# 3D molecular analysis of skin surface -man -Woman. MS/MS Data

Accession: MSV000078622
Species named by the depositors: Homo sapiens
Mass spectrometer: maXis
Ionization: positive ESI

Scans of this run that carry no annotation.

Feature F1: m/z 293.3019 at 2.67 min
135.062 [41.0], 142.120 [63.9], 142.147 [53.0], 160.135 [89.2], 179.071 [100.0], 188.989 [53.0], 203.051 [51.8], 205.075 [33.7], 207.158 [50.6], 215.067 [38.5], 233.095 [26.5], 235.086 [32.5], 272.073 [72.3], 273.222 [57.8], 274.096 [22.9], 274.129 [59.0], 274.213 [49.4], 275.162 [63.9], 277.115 [94.0], 278.117 [61.4], 291.123 [62.6], 291.186 [53.0]

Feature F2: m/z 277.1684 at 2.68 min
103.054 [19.9], 104.057 [16.0], 120.078 [88.2], 121.082 [28.1], 132.098 [13.7], 144.083 [17.0], 164.981 [15.7], 166.087 [73.5], 168.094 [14.4], 171.093 [21.6], 186.088 [13.1], 190.035 [12.7], 191.081 [17.7], 223.126 [15.7], 231.112 [100.0], 231.863 [11.8], 232.111 [37.9], 234.997 [18.6], 257.047 [19.0], 259.097 [16.3], 261.151 [16.3], 272.922 [14.4]

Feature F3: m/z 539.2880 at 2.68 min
136.084 [87.5], 175.051 [90.6], 175.117 [57.8], 217.050 [73.4], 225.075 [67.2], 233.073 [59.3], 235.092 [70.3], 279.123 [100.0], 342.014 [100.0], 358.143 [68.7], 379.141 [73.4], 406.180 [73.4], 422.063 [87.5], 423.061 [71.8], 429.969 [89.1], 451.191 [59.3], 479.028 [75.0], 486.276 [65.6], 500.141 [75.0], 507.981 [70.3], 526.744 [62.5], 537.230 [64.1]

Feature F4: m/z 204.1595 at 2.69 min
113.057 [12.7], 132.100 [15.4], 143.992 [19.1], 158.115 [100.0], 159.121 [19.8], 171.060 [13.5], 182.032 [18.7], 186.109 [16.5], 186.960 [16.1], 199.818 [3.7], 202.176 [15.4]

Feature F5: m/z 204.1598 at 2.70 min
127.070 [6.4], 132.100 [6.9], 133.106 [8.6], 143.105 [10.2], 157.061 [5.3], 158.115 [100.0], 159.115 [17.1], 159.970 [3.8], 160.058 [5.7], 162.007 [6.2], 163.021 [4.1], 164.072 [6.5], 164.968 [3.7], 181.976 [6.0], 184.987 [6.0], 186.110 [4.6], 187.092 [3.7], 192.043 [4.3], 202.179 [1.8], 202.225 [7.1]

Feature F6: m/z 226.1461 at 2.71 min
97.024 [58.8], 110.106 [57.3], 111.966 [55.9], 113.012 [44.1], 121.060 [52.9], 123.115 [60.3], 125.099 [47.0], 129.966 [94.1], 135.076 [55.9], 141.058 [25.0], 145.930 [91.2], 149.093 [50.0], 155.035 [23.5], 159.062 [66.2], 167.063 [50.0], 171.107 [94.1], 185.976 [35.3], 186.954 [76.5], 200.122 [38.2], 208.115 [100.0]

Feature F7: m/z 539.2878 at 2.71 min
102.052 [80.3], 116.068 [63.4], 120.081 [66.2], 149.850 [71.8], 162.063 [81.7], 181.049 [67.6], 201.117 [81.7], 244.125 [64.8], 251.122 [71.8], 266.069 [62.0], 267.157 [100.0], 277.132 [69.0], 299.101 [62.0], 309.139 [69.0], 319.115 [63.4], 345.130 [70.4], 385.131 [76.0], 430.241 [83.1], 437.656 [78.8], 442.490 [69.0], 500.284 [77.4], 507.497 [69.0]

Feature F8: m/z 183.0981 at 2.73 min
95.045 [18.9], 96.052 [6.5], 97.967 [22.4], 111.945 [19.4], 116.927 [17.9], 123.043 [23.9], 123.093 [6.0], 125.017 [21.9], 127.037 [24.9], 128.938 [22.9], 131.970 [20.4], 140.045 [28.4], 141.959 [38.3], 143.958 [16.9], 151.053 [18.4], 155.068 [100.0], 156.065 [21.4], 159.968 [24.4], 165.058 [24.4], 167.104 [17.4], 183.094 [17.9]

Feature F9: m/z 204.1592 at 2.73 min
115.961 [35.2], 125.095 [100.0], 126.949 [38.0], 129.031 [37.0], 151.077 [45.4], 158.117 [80.6], 165.052 [50.0], 184.965 [50.9], 187.125 [43.5], 188.022 [37.0], 202.185 [16.7]

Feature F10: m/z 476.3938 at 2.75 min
134.083 [20.9], 163.077 [20.0], 177.108 [37.8], 180.073 [17.4], 191.068 [19.1], 196.011 [20.4], 215.137 [18.3], 221.140 [28.7], 223.059 [18.7], 225.093 [21.3], 233.040 [23.5], 327.204 [37.8], 331.926 [23.5], 338.095 [19.6], 364.015 [17.4], 371.225 [17.4], 415.251 [44.8], 440.074 [18.3], 443.775 [21.3], 459.284 [100.0], 460.288 [54.3], 474.016 [20.9]

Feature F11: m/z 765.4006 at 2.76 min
167.068 [43.9], 214.044 [69.5], 265.105 [100.0], 266.034 [51.2], 269.126 [56.1], 271.094 [48.8], 323.119 [48.8], 359.180 [47.5], 390.106 [51.2], 396.260 [46.3], 421.116 [56.1], 425.126 [67.1], 503.105 [51.2], 563.167 [52.4], 569.227 [81.7], 593.186 [53.6], 636.225 [50.0], 639.104 [53.6], 649.523 [53.6], 657.177 [45.1], 682.273 [65.8], 754.199 [45.1]

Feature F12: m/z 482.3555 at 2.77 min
138.057 [47.9], 154.053 [38.5], 205.055 [45.8], 222.059 [42.7], 224.950 [42.7], 229.087 [39.6], 249.115 [100.0], 293.099 [54.2], 307.113 [59.4], 315.118 [50.0], 320.096 [49.0], 331.071 [43.7], 335.168 [62.5], 341.253 [61.5], 387.140 [39.6], 393.244 [56.3], 408.131 [74.0], 424.671 [56.3], 432.990 [47.9], 455.135 [47.9], 457.064 [43.7], 463.103 [40.6]

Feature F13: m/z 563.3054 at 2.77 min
137.060 [80.7], 190.922 [100.0], 214.000 [96.5], 227.122 [63.2], 249.118 [66.7], 265.142 [78.9], 267.115 [100.0], 270.979 [75.4], 281.048 [71.9], 281.139 [68.4], 283.130 [64.9], 307.117 [75.4], 307.151 [68.4], 321.137 [66.7], 385.135 [77.2], 399.197 [84.2], 405.170 [77.2], 427.168 [82.4], 430.146 [94.7], 431.137 [68.4], 501.107 [78.9], 515.543 [98.2]

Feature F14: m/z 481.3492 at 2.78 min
91.053 [63.0], 111.006 [74.1], 124.049 [72.2], 140.065 [59.2], 151.986 [68.5], 191.021 [63.0], 199.889 [63.0], 200.108 [83.3], 205.087 [92.6], 215.114 [83.3], 235.110 [88.9], 247.056 [64.8], 252.129 [81.5], 268.072 [57.4], 280.141 [74.1], 297.085 [74.1], 308.087 [100.0], 321.098 [83.3], 353.217 [94.4], 416.060 [70.4], 418.124 [75.9], 422.252 [61.1]

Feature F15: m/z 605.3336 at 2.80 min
112.039 [68.9], 166.061 [83.6], 185.033 [75.4], 190.084 [82.0], 233.116 [75.4], 236.078 [70.5], 241.088 [60.7], 251.126 [67.2], 266.141 [60.7], 271.058 [72.2], 287.057 [100.0], 321.133 [68.9], 323.144 [86.9], 421.863 [72.2], 441.101 [62.3], 471.654 [62.3], 504.119 [70.5], 519.658 [64.0], 531.118 [62.3], 561.879 [91.9], 596.914 [78.7], 602.211 [98.4]

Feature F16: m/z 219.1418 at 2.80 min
115.882 [69.0], 117.065 [62.0], 118.068 [47.9], 127.108 [81.7], 129.065 [50.7], 130.038 [45.1], 131.046 [56.3], 136.049 [49.3], 145.063 [53.5], 148.021 [62.0], 155.105 [60.6], 157.061 [62.0], 159.076 [47.9], 161.089 [54.9], 162.060 [45.1], 186.062 [81.7], 189.098 [59.1], 190.095 [57.8], 191.101 [52.1], 201.091 [52.1], 213.119 [80.3], 217.104 [100.0]

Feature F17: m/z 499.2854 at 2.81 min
127.041 [67.1], 129.099 [56.6], 151.036 [64.5], 171.034 [59.2], 177.097 [55.3], 182.081 [53.9], 184.113 [80.3], 243.035 [75.0], 296.087 [55.3], 297.064 [55.3], 303.116 [64.5], 321.062 [53.9], 322.658 [63.2], 342.927 [73.7], 353.273 [57.9], 381.151 [69.7], 383.115 [79.0], 406.120 [57.9], 411.047 [59.2], 417.669 [69.7], 497.196 [100.0], 497.267 [63.2]

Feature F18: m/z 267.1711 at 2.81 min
95.052 [8.7], 103.055 [7.9], 116.068 [8.4], 128.062 [7.9], 129.071 [7.8], 131.049 [12.8], 141.068 [12.7], 142.081 [9.2], 145.095 [7.4], 147.042 [8.9], 170.067 [9.0], 173.088 [9.4], 187.079 [10.5], 190.109 [8.4], 203.179 [9.4], 204.091 [10.8], 205.158 [9.2], 219.101 [21.9], 231.136 [10.9], 249.112 [100.0], 250.115 [23.6], 265.110 [7.9]

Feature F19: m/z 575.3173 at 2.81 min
119.047 [52.6], 123.047 [89.5], 141.049 [72.4], 181.048 [67.1], 189.087 [50.0], 216.078 [59.2], 289.104 [50.0], 293.089 [64.5], 358.671 [75.0], 417.158 [100.0], 425.073 [59.2], 435.059 [55.3], 435.158 [54.0], 447.139 [54.0], 460.162 [50.0], 529.254 [67.1], 537.096 [82.9], 572.708 [54.0], 572.798 [73.7], 572.836 [63.2], 573.132 [63.2], 573.722 [65.8]

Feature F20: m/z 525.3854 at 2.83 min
132.077 [45.6], 141.065 [46.7], 146.072 [60.0], 151.036 [72.2], 153.072 [55.5], 161.059 [54.4], 181.043 [51.1], 184.051 [44.5], 185.078 [68.9], 199.057 [45.6], 219.101 [82.2], 220.106 [100.0], 227.131 [56.7], 279.020 [51.1], 283.145 [100.0], 298.128 [54.4], 301.024 [44.5], 305.125 [50.0], 314.109 [64.5], 323.108 [51.1], 377.102 [47.8], 415.155 [56.7]

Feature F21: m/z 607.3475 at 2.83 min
133.067 [34.4], 170.054 [19.4], 199.023 [18.8], 211.157 [19.4], 233.052 [18.8], 258.136 [23.1], 273.925 [26.9], 293.123 [23.7], 297.146 [19.9], 315.115 [25.3], 352.167 [21.0], 359.089 [29.0], 366.997 [21.0], 397.108 [24.2], 487.206 [21.0], 531.678 [26.3], 534.710 [19.9], 541.143 [27.4], 544.063 [22.0], 548.956 [20.4], 589.195 [25.3], 605.218 [100.0]

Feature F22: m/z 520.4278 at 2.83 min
145.054 [23.6], 157.064 [41.4], 159.095 [24.5], 177.110 [35.6], 189.087 [21.6], 219.101 [76.0], 219.119 [33.2], 234.930 [26.0], 237.113 [23.1], 279.120 [20.7], 279.153 [22.6], 300.972 [26.0], 321.080 [26.0], 355.078 [21.2], 397.263 [26.0], 414.239 [23.1], 426.942 [24.0], 457.336 [20.7], 503.304 [100.0], 504.308 [32.2], 507.492 [23.6], 516.745 [20.2]

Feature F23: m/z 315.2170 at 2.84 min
120.076 [95.5], 151.041 [68.7], 166.084 [67.2], 195.079 [71.6], 203.071 [74.6], 210.101 [92.5], 211.069 [65.7], 223.107 [76.2], 237.079 [65.7], 239.096 [65.7], 246.146 [68.7], 249.099 [68.7], 254.123 [83.6], 279.134 [89.6], 279.213 [68.7], 294.037 [83.6], 297.156 [82.1], 304.149 [82.1], 305.108 [74.6], 307.078 [77.6], 308.324 [68.7], 313.154 [100.0]

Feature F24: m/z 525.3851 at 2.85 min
116.073 [37.8], 119.904 [37.8], 151.046 [36.2], 174.065 [40.2], 181.049 [58.3], 212.043 [39.4], 219.104 [100.0], 221.099 [36.2], 232.063 [35.4], 237.116 [33.9], 238.973 [47.2], 275.139 [40.2], 285.068 [48.8], 325.093 [37.0], 331.194 [35.4], 381.050 [33.9], 403.730 [33.9], 435.117 [38.6], 448.048 [33.1], 522.556 [41.7], 523.202 [38.6], 525.378 [38.6]

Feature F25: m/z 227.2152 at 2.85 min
96.085 [73.6], 109.029 [38.6], 112.018 [26.4], 113.960 [31.4], 114.086 [100.0], 123.080 [43.6], 128.124 [25.0], 139.050 [44.3], 139.085 [31.4], 139.113 [25.0], 142.955 [35.0], 143.956 [26.4], 154.983 [20.7], 185.986 [28.6], 186.954 [28.6], 191.082 [30.7], 207.141 [30.0], 208.075 [26.4], 209.121 [30.7], 209.153 [36.4], 211.056 [20.7], 218.168 [40.0]

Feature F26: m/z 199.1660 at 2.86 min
115.860 [11.4], 153.033 [97.8], 153.057 [72.7], 158.013 [100.0], 158.955 [43.2], 159.960 [86.4], 197.116 [84.1]

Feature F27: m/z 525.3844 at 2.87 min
172.055 [55.3], 175.083 [61.8], 179.057 [80.2], 189.095 [52.6], 195.001 [81.6], 201.100 [55.3], 203.043 [60.5], 219.096 [100.0], 227.170 [78.9], 241.075 [65.8], 265.054 [76.3], 273.083 [65.8], 273.113 [57.9], 284.172 [50.0], 421.152 [68.4], 442.105 [64.5], 457.153 [61.8], 457.187 [50.0], 480.079 [61.8], 504.986 [65.8], 519.612 [55.3], 523.179 [57.9]

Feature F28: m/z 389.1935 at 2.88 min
130.048 [49.3], 170.077 [39.4], 189.095 [61.9], 197.085 [66.2], 219.092 [18.3], 226.080 [26.7], 243.066 [100.0], 263.127 [46.5], 286.175 [15.5], 298.080 [35.2], 308.094 [40.8], 320.029 [16.9], 329.733 [23.9], 335.215 [50.7], 358.268 [45.0], 369.135 [57.7], 370.137 [50.7], 371.095 [22.5], 383.115 [67.6]

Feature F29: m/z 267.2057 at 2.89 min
120.081 [40.5], 127.052 [54.0], 138.986 [64.9], 141.089 [59.5], 190.807 [29.7], 191.082 [79.8], 199.071 [64.9], 209.110 [46.0], 220.957 [39.2], 223.053 [52.7], 232.157 [56.8], 235.019 [40.5], 249.108 [100.0], 250.077 [51.4], 250.114 [59.5], 265.055 [73.0], 265.104 [60.8], 265.140 [60.8]

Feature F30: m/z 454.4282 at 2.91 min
114.092 [86.7], 137.058 [80.0], 181.091 [100.0], 194.086 [76.7], 199.060 [71.7], 211.094 [76.7], 226.184 [66.6], 227.167 [70.0], 260.099 [66.6], 283.117 [68.3], 285.075 [71.7], 292.943 [66.6], 322.247 [78.3], 323.223 [63.3], 324.225 [73.3], 343.111 [73.3], 346.118 [98.3], 347.103 [71.7], 347.155 [65.0], 363.200 [80.0], 411.212 [75.0], 451.171 [65.0]

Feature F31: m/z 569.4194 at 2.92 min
140.044 [47.3], 149.067 [49.4], 155.117 [48.3], 191.071 [45.0], 201.018 [56.0], 205.050 [53.8], 214.059 [49.4], 225.094 [48.3], 237.006 [65.9], 249.113 [100.0], 281.155 [52.7], 291.124 [50.6], 299.060 [61.5], 309.017 [47.3], 338.158 [46.2], 348.098 [56.0], 427.197 [58.2], 446.202 [45.0], 511.283 [48.3], 564.236 [47.3], 565.598 [74.7], 565.692 [63.7]

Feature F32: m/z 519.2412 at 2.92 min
110.058 [66.1], 110.974 [62.5], 138.008 [58.9], 171.104 [73.2], 181.051 [55.4], 217.077 [78.6], 238.085 [69.6], 248.061 [60.7], 249.731 [51.8], 265.103 [83.9], 274.997 [51.8], 312.971 [100.0], 330.146 [58.9], 377.048 [76.8], 404.278 [64.3], 409.121 [78.6], 426.124 [94.6], 436.143 [58.9], 439.686 [94.6], 451.505 [67.9], 491.097 [71.5], 515.923 [46.4]

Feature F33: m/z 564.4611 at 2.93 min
123.084 [54.5], 133.084 [93.2], 137.060 [55.7], 167.068 [57.9], 181.046 [50.0], 196.131 [60.2], 262.083 [48.9], 263.102 [45.5], 270.973 [57.9], 291.035 [45.5], 292.048 [56.8], 295.051 [48.9], 320.118 [46.6], 325.218 [50.0], 374.037 [54.5], 505.129 [47.7], 547.339 [100.0], 548.336 [51.1], 554.312 [61.3], 561.305 [50.0], 562.158 [55.7], 562.753 [62.5]

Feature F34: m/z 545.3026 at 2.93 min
133.084 [71.7], 135.046 [80.0], 145.095 [70.0], 181.043 [65.0], 181.084 [68.3], 199.054 [90.0], 212.093 [88.4], 261.114 [96.7], 265.160 [68.3], 323.091 [100.0], 327.204 [63.3], 329.044 [76.6], 344.108 [65.0], 345.020 [78.3], 347.059 [76.6], 366.941 [81.7], 401.052 [61.6], 406.221 [71.7], 488.051 [93.3], 499.510 [71.7], 505.134 [75.0], 510.128 [90.0]

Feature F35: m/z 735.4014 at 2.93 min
159.080 [41.5], 182.057 [29.6], 225.112 [38.2], 271.101 [27.0], 309.206 [42.8], 395.018 [29.0], 420.088 [27.6], 425.098 [33.5], 435.499 [35.5], 470.139 [32.2], 470.212 [40.8], 475.137 [29.6], 494.131 [35.5], 505.133 [100.0], 510.869 [27.6], 511.310 [27.0], 568.113 [28.3], 574.314 [26.3], 590.152 [30.3], 642.591 [30.9], 706.210 [46.0], 733.860 [40.8]

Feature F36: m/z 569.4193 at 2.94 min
159.080 [83.3], 181.049 [62.1], 194.105 [74.3], 196.109 [65.1], 211.105 [71.2], 238.125 [83.3], 249.110 [68.2], 267.128 [69.7], 267.138 [66.6], 281.145 [72.7], 285.993 [72.7], 310.175 [77.3], 331.169 [74.3], 360.025 [71.2], 425.090 [74.3], 427.300 [62.1], 492.601 [63.6], 503.047 [69.7], 539.104 [68.2], 554.279 [77.3], 555.596 [100.0], 567.105 [93.9]

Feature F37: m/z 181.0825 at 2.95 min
108.022 [96.5], 114.030 [60.3], 123.003 [56.9], 123.020 [81.0], 128.986 [63.8], 138.033 [53.4], 139.033 [94.8], 141.958 [100.0], 159.966 [74.1]

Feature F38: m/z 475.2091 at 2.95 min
97.096 [56.9], 131.047 [68.1], 151.031 [74.9], 157.061 [80.5], 161.096 [66.6], 181.049 [100.0], 204.091 [52.7], 207.052 [54.2], 217.082 [63.9], 222.068 [63.9], 233.083 [84.7], 277.106 [51.4], 279.135 [62.5], 296.087 [81.9], 297.036 [59.7], 323.140 [48.6], 363.135 [58.3], 383.957 [47.2], 387.235 [68.1], 411.143 [58.3], 466.260 [62.5], 473.201 [88.9]

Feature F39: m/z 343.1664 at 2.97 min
109.027 [10.8], 110.036 [12.3], 139.040 [10.8], 140.042 [9.8], 145.102 [11.8], 181.048 [100.0], 182.051 [11.8], 199.060 [27.5], 209.101 [12.1], 225.138 [9.3], 227.137 [10.1], 249.110 [10.6], 267.165 [12.8], 295.075 [10.1], 297.122 [9.6], 301.069 [9.6], 311.100 [13.4], 325.088 [40.3], 326.093 [12.1], 341.102 [11.8], 341.150 [10.3], 341.196 [21.7]

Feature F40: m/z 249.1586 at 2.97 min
129.071 [66.7], 131.052 [100.0], 146.072 [56.7], 170.071 [81.7], 171.964 [40.0], 175.918 [90.0], 177.050 [60.0], 178.078 [73.4], 185.059 [68.3], 187.074 [58.3], 189.043 [71.7], 189.197 [48.3], 190.062 [96.7], 199.009 [98.3], 202.154 [61.7], 203.071 [85.0], 218.145 [90.0], 220.100 [66.7], 231.106 [73.4], 233.086 [85.0], 241.020 [63.3], 247.100 [93.4]

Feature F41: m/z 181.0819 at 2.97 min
97.965 [38.6], 119.043 [30.1], 123.007 [65.1], 141.956 [92.8], 141.975 [55.4], 142.022 [53.0], 151.026 [60.2], 157.978 [66.3], 159.969 [100.0], 162.963 [48.2], 165.093 [53.0]

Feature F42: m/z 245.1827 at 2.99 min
111.119 [52.6], 125.099 [98.4], 128.022 [93.2], 171.101 [91.5], 173.040 [72.9], 180.137 [69.5], 180.925 [89.9], 180.990 [32.2], 183.003 [55.9], 199.956 [13.6], 200.091 [69.5], 207.143 [66.1], 212.058 [84.8], 213.058 [44.1], 215.090 [93.2], 217.079 [49.2], 227.128 [66.1], 229.129 [50.9], 234.080 [100.0], 243.153 [57.7]

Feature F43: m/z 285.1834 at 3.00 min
105.992 [62.9], 111.073 [81.5], 183.132 [100.0], 191.172 [66.6], 193.078 [81.5], 200.088 [81.5], 203.069 [88.9], 219.142 [100.0], 242.065 [72.2], 247.068 [77.8], 258.081 [77.8], 265.145 [75.9], 283.139 [53.7], 283.148 [46.3], 283.158 [75.9]

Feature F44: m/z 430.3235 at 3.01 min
99.047 [20.9], 115.037 [18.0], 159.065 [38.1], 212.046 [31.0], 216.119 [100.0], 216.174 [17.2], 220.056 [19.3], 242.136 [13.8], 243.029 [15.1], 252.129 [15.9], 259.092 [16.3], 277.069 [18.0], 284.219 [13.8], 295.191 [13.8], 298.200 [20.5], 341.142 [23.9], 387.109 [25.5], 387.673 [32.6], 387.869 [16.7], 410.663 [19.7], 412.278 [20.5], 428.266 [18.4]

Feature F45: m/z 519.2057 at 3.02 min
129.069 [77.4], 137.058 [83.0], 138.096 [90.6], 144.068 [94.3], 175.143 [94.3], 181.046 [94.3], 190.971 [96.2], 227.122 [98.1], 267.167 [100.0], 269.155 [90.6], 318.067 [71.7], 333.977 [90.6], 365.085 [75.5], 375.157 [73.6], 386.108 [83.0], 476.159 [69.8], 479.211 [77.4], 486.105 [77.4], 502.922 [79.2], 511.017 [83.0], 516.189 [86.8], 517.184 [90.6]

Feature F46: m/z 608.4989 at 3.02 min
133.090 [60.9], 177.108 [67.2], 187.043 [70.3], 189.098 [81.3], 215.070 [65.6], 229.015 [65.6], 262.099 [86.0], 263.080 [70.3], 267.154 [93.8], 270.924 [64.1], 272.012 [70.3], 283.187 [96.9], 324.128 [67.2], 353.209 [70.3], 359.127 [75.0], 367.211 [68.8], 389.104 [78.2], 389.140 [81.3], 426.227 [65.6], 442.293 [62.5], 588.770 [65.6], 591.351 [100.0]

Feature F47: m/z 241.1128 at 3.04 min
91.054 [47.0], 141.001 [29.5], 167.104 [24.8], 180.126 [12.1], 181.045 [100.0], 182.027 [25.5], 182.056 [32.2], 183.102 [22.8], 207.132 [28.2], 210.069 [29.5], 222.068 [28.2], 225.150 [46.3], 239.093 [25.5], 239.141 [59.1]

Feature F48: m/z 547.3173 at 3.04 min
115.867 [65.1], 129.101 [59.3], 138.057 [41.9], 181.054 [48.8], 252.104 [41.9], 265.132 [50.0], 289.097 [47.7], 299.204 [61.6], 305.146 [52.3], 325.275 [43.0], 337.079 [45.3], 371.148 [46.5], 386.103 [59.3], 397.073 [62.8], 425.106 [43.0], 426.691 [51.2], 463.167 [48.8], 477.136 [62.8], 544.214 [86.1], 544.694 [100.0], 545.212 [66.3], 545.702 [43.0]

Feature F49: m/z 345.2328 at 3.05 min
91.054 [19.1], 103.054 [38.3], 123.040 [23.5], 128.060 [18.8], 135.838 [17.3], 136.083 [19.1], 137.059 [100.0], 138.063 [32.9], 151.074 [17.7], 163.075 [46.6], 179.086 [19.9], 181.050 [43.0], 185.113 [38.6], 200.066 [17.3], 203.108 [18.8], 236.109 [17.7], 248.076 [18.8], 263.097 [18.4], 295.131 [46.9], 295.191 [18.1], 327.154 [36.5], 343.218 [27.1]

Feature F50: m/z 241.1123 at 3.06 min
133.108 [32.9], 143.103 [26.0], 151.080 [20.9], 159.066 [29.1], 161.069 [31.7], 161.094 [36.1], 162.121 [40.5], 164.044 [27.9], 170.972 [27.2], 181.047 [100.0], 182.053 [58.9], 183.102 [27.2], 191.021 [20.3], 205.089 [20.3], 205.194 [26.6], 207.095 [38.6], 208.115 [22.8], 223.089 [26.6], 224.038 [32.3], 225.153 [22.2], 225.204 [24.7], 239.124 [33.6]

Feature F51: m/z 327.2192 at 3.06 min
105.064 [37.6], 111.119 [38.4], 133.067 [45.1], 137.058 [71.4], 151.077 [36.1], 157.071 [37.6], 163.074 [66.2], 173.129 [34.6], 181.070 [43.6], 192.073 [35.3], 201.060 [40.6], 229.186 [37.6], 248.086 [35.3], 251.125 [36.8], 267.158 [48.1], 267.275 [69.9], 283.123 [34.6], 285.283 [100.0], 295.058 [42.1], 295.136 [56.4], 312.151 [38.4], 325.168 [45.9]

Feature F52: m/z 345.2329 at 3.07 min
91.054 [14.1], 103.052 [24.1], 105.065 [15.1], 122.033 [14.1], 125.017 [13.8], 129.044 [16.9], 132.954 [15.1], 137.058 [100.0], 149.057 [13.2], 150.064 [17.6], 152.079 [13.8], 163.080 [53.6], 181.051 [22.6], 188.912 [13.8], 199.059 [21.3], 277.136 [13.8], 285.065 [14.7], 295.134 [17.9], 296.127 [16.0], 313.083 [23.5], 317.145 [16.9], 327.157 [32.0]

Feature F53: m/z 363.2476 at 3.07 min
132.052 [30.7], 133.064 [30.7], 137.058 [100.0], 143.084 [30.7], 147.086 [29.3], 149.062 [44.3], 151.072 [39.3], 159.047 [38.6], 163.075 [69.3], 169.067 [37.9], 171.078 [35.0], 175.072 [31.4], 179.089 [40.0], 203.108 [33.6], 209.038 [32.2], 245.111 [39.3], 263.021 [34.3], 291.106 [49.3], 327.090 [40.0], 327.160 [64.3], 327.212 [38.6], 361.162 [30.7]

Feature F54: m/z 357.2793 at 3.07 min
95.085 [33.3], 121.106 [43.9], 123.113 [42.1], 127.040 [33.3], 139.038 [50.0], 159.063 [50.0], 166.159 [34.2], 197.113 [35.1], 202.106 [38.6], 216.118 [73.7], 225.013 [36.8], 229.174 [35.1], 243.150 [46.5], 250.152 [100.0], 251.154 [36.0], 256.154 [54.4], 259.067 [36.0], 290.075 [37.7], 303.123 [35.1], 341.050 [41.2], 355.138 [44.7], 355.269 [34.2]

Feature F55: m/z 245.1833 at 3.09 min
102.094 [20.9], 104.861 [26.0], 120.057 [24.0], 125.095 [21.4], 126.098 [18.4], 153.095 [32.2], 158.982 [16.3], 171.100 [100.0], 172.097 [24.5], 177.100 [18.4], 181.124 [18.4], 183.097 [18.4], 185.127 [24.5], 189.108 [59.7], 189.127 [35.2], 196.078 [24.5], 209.115 [24.5], 212.075 [22.5], 223.095 [24.5], 227.128 [55.6], 228.134 [24.0], 239.072 [26.5]

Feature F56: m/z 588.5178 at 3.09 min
153.075 [88.7], 172.042 [73.2], 181.049 [60.6], 191.137 [54.9], 227.062 [71.8], 235.974 [56.3], 255.108 [66.2], 284.105 [63.4], 285.129 [71.8], 309.079 [57.7], 319.136 [71.8], 325.200 [66.2], 348.153 [60.6], 359.078 [57.7], 416.738 [62.0], 475.321 [71.8], 483.971 [59.1], 535.286 [59.1], 552.398 [63.4], 570.385 [77.5], 586.156 [100.0], 586.672 [57.7]

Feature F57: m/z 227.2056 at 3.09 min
95.083 [22.6], 106.068 [21.6], 109.098 [26.6], 118.077 [21.6], 123.078 [28.1], 151.050 [27.1], 151.117 [21.6], 158.992 [30.7], 166.986 [28.1], 173.128 [24.1], 186.187 [24.1], 186.916 [34.2], 186.959 [26.6], 190.115 [26.6], 191.141 [95.0], 202.010 [31.2], 209.153 [100.0], 210.159 [38.7], 211.013 [26.1], 211.068 [30.2], 211.163 [25.6], 214.089 [32.2]

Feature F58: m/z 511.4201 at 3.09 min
127.074 [7.4], 129.017 [7.4], 181.050 [17.0], 199.054 [9.2], 238.021 [8.0], 238.091 [7.4], 249.143 [6.8], 253.129 [7.8], 265.139 [7.0], 267.157 [100.0], 268.160 [12.3], 269.158 [7.6], 285.146 [7.4], 290.197 [7.8], 301.100 [7.6], 319.115 [11.5], 326.098 [7.6], 329.101 [10.8], 355.250 [7.8], 479.508 [9.0], 479.652 [10.8], 509.260 [8.6]

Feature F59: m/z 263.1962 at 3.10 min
98.103 [8.9], 125.093 [73.4], 127.038 [10.7], 135.080 [13.8], 141.087 [12.8], 151.041 [15.3], 171.101 [33.6], 172.102 [11.3], 191.988 [13.8], 203.012 [13.5], 217.085 [13.1], 227.129 [100.0], 227.161 [15.3], 228.136 [30.0], 228.170 [10.4], 229.141 [8.0], 231.037 [10.7], 235.171 [11.9], 244.122 [16.2], 245.137 [87.7], 246.137 [39.1], 261.130 [21.4]

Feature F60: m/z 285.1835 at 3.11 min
109.100 [69.8], 111.041 [95.2], 114.085 [74.6], 125.982 [100.0], 140.046 [63.5], 142.121 [65.0], 145.133 [80.9], 168.152 [77.7], 178.163 [63.5], 201.182 [60.3], 206.151 [69.8], 226.190 [66.7], 236.032 [60.3], 239.084 [63.5], 256.269 [87.3], 257.098 [80.9], 266.144 [74.6], 267.162 [74.6], 269.106 [65.0], 274.716 [65.0], 283.150 [58.7], 283.193 [71.4]
